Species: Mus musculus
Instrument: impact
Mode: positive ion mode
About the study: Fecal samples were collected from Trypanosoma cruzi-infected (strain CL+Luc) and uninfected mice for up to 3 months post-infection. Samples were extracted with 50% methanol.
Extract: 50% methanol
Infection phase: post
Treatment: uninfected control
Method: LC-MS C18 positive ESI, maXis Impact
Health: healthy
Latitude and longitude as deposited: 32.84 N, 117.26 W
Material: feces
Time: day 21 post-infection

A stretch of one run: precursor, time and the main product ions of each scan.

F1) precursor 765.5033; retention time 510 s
mz,intensity
103.0457,3
117.0972,8
157.1097,3
175.1378,6
186.1276,3
233.1805,4
389.2545,3
447.2923,3
695.4160,3
765.5012,100

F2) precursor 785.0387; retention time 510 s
mz,intensity
117.0970,100
157.1089,35
157.1280,32
175.1378,86
186.1301,41
233.1785,44
739.4502,37
781.0259,46
781.5286,74
782.0181,42

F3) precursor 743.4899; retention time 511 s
mz,intensity
117.0961,7
157.1108,3
157.1255,3
175.1373,5
233.1800,3
331.2102,2
389.2544,3
447.2956,3
651.3944,4
743.4870,100

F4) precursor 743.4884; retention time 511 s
mz,intensity
99.0871,3
117.0975,8
175.1391,7
186.1290,4
389.2520,4
447.2968,3
505.3356,3
651.3873,3
709.4384,4
743.4855,100

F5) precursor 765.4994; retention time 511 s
mz,intensity
117.0973,6
157.1276,4
175.1371,7
186.1279,3
233.1774,4
389.2495,3
447.2934,4
505.3307,3
695.4228,4
765.5001,100

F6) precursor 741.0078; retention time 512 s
mz,intensity
115.0812,31
117.0967,100
157.1103,29
157.1275,35
175.1371,77
186.1290,34
389.2533,43
447.2987,43
593.3496,32
737.4858,30

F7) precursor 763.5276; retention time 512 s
mz,intensity
99.0870,25
108.0918,29
115.0814,32
117.0971,100
175.1375,56
186.1292,35
233.1787,31
447.2914,33
695.4169,31
753.4577,29

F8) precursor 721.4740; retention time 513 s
mz,intensity
99.0872,3
117.0974,7
175.1370,4
186.1293,3
375.1995,3
389.2538,3
433.2435,3
447.2914,3
607.3685,3
721.4734,100

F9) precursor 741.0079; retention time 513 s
mz,intensity
117.0971,100
157.1087,32
157.1274,33
175.1386,76
186.1283,29
233.1786,34
389.2567,27
447.2951,27
477.2696,25
737.4951,48

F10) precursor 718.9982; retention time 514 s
mz,intensity
103.0449,36
117.0971,100
175.1374,54
186.1293,33
233.1794,40
389.2585,26
447.2932,27
491.2874,26
549.3251,28
715.4678,29

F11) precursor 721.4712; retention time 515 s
mz,intensity
99.0868,4
103.0451,3
117.0974,5
175.1374,4
233.1806,3
433.2386,3
491.2886,3
607.3713,3
719.4464,2
721.4741,100

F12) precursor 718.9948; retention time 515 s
mz,intensity
103.0443,45
115.0802,36
117.0974,100
157.1090,32
157.1273,43
175.1381,82
233.1783,41
389.2496,35
505.3387,39
607.3622,37

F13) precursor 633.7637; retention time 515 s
mz,intensity
117.0974,91
175.1380,61
233.1821,41
313.2033,35
389.2543,100
447.2969,79
505.3355,72
506.3397,30
563.3805,70
621.4202,45

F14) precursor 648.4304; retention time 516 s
mz,intensity
117.0983,12
389.2536,13
447.2935,9
612.4179,29
612.9187,23
613.4199,10
645.0826,10
645.4103,11
645.7438,8
648.4265,100

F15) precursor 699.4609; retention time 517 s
mz,intensity
117.0615,4
117.0976,6
175.1398,4
186.1273,4
233.1795,4
389.2229,4
389.2507,4
697.0950,3
697.4152,4
699.4604,100

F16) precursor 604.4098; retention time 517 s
mz,intensity
117.0955,54
175.1380,63
313.1996,46
369.3591,100
385.3505,94
389.2533,86
403.3567,55
447.2923,70
505.3330,43
601.3832,43

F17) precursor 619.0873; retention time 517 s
mz,intensity
117.0971,100
133.0911,37
157.1259,41
175.1372,92
233.1791,47
313.2021,38
389.2531,51
447.2967,67
597.3489,39
616.0602,43

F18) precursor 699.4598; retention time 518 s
mz,intensity
99.0871,2
117.0971,7
175.1393,5
233.1795,2
447.2893,3
505.3093,3
563.3426,3
621.3824,3
670.4589,4
699.4627,100

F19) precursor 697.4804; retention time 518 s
mz,intensity
117.0613,36
117.0966,100
175.1383,99
186.1283,34
233.1832,48
389.2522,56
447.2889,44
505.3034,41
670.4623,39
679.4316,49

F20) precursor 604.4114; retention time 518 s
mz,intensity
117.0968,100
175.1375,71
369.3544,67
385.3569,51
389.2543,66
447.2940,95
462.2825,51
505.3345,62
553.3226,44
601.3811,39

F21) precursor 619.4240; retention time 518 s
mz,intensity
87.0521,40
115.0820,30
117.0975,100
175.1377,57
313.1992,40
389.2523,31
447.2948,70
481.2615,33
597.3408,33
616.0648,39

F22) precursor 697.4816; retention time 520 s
mz,intensity
99.0871,36
117.0974,100
175.1382,55
389.2226,42
389.2488,56
447.2669,43
447.2964,41
505.3035,46
505.3373,37
639.7569,47

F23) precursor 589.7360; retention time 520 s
mz,intensity
89.0651,32
117.0976,100
133.0896,47
175.1375,66
313.2019,37
389.2542,80
393.2131,40
447.2903,48
451.2518,36
505.3332,58

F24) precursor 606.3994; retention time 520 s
mz,intensity
117.0965,15
157.1078,9
175.1385,9
369.3568,8
389.2546,12
404.2404,8
447.2966,13
505.3396,12
603.4017,20
606.3952,100

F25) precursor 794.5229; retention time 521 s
mz,intensity
117.0970,9
157.1097,4
175.1394,7
233.1802,5
389.2515,5
447.2952,5
637.3729,5
695.4188,4
753.4619,4
794.5211,100

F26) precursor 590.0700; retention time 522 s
mz,intensity
117.0980,100
175.1382,67
313.2035,55
331.2103,71
371.2499,46
389.2543,73
440.2721,49
447.2985,80
505.3372,75
567.3263,60

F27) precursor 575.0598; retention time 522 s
mz,intensity
117.0980,73
133.0927,39
175.1382,59
233.1768,39
313.2054,44
371.2434,41
389.2519,99
447.2932,67
505.3352,100
563.3736,58

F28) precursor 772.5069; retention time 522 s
mz,intensity
117.0971,8
157.1090,3
157.1269,4
175.1385,5
233.1771,3
389.2536,4
447.2930,5
709.4365,4
767.4764,4
772.5087,100

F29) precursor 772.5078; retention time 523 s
mz,intensity
117.0978,8
157.1097,3
157.1264,3
175.1378,5
233.1801,4
389.2569,5
447.2940,4
505.3361,3
651.3904,3
772.5079,100

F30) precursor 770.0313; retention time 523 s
mz,intensity
117.0970,100
157.1102,41
157.1276,36
175.1388,78
233.1814,49
389.2534,34
447.2961,40
505.3385,36
593.3481,35
767.4848,47
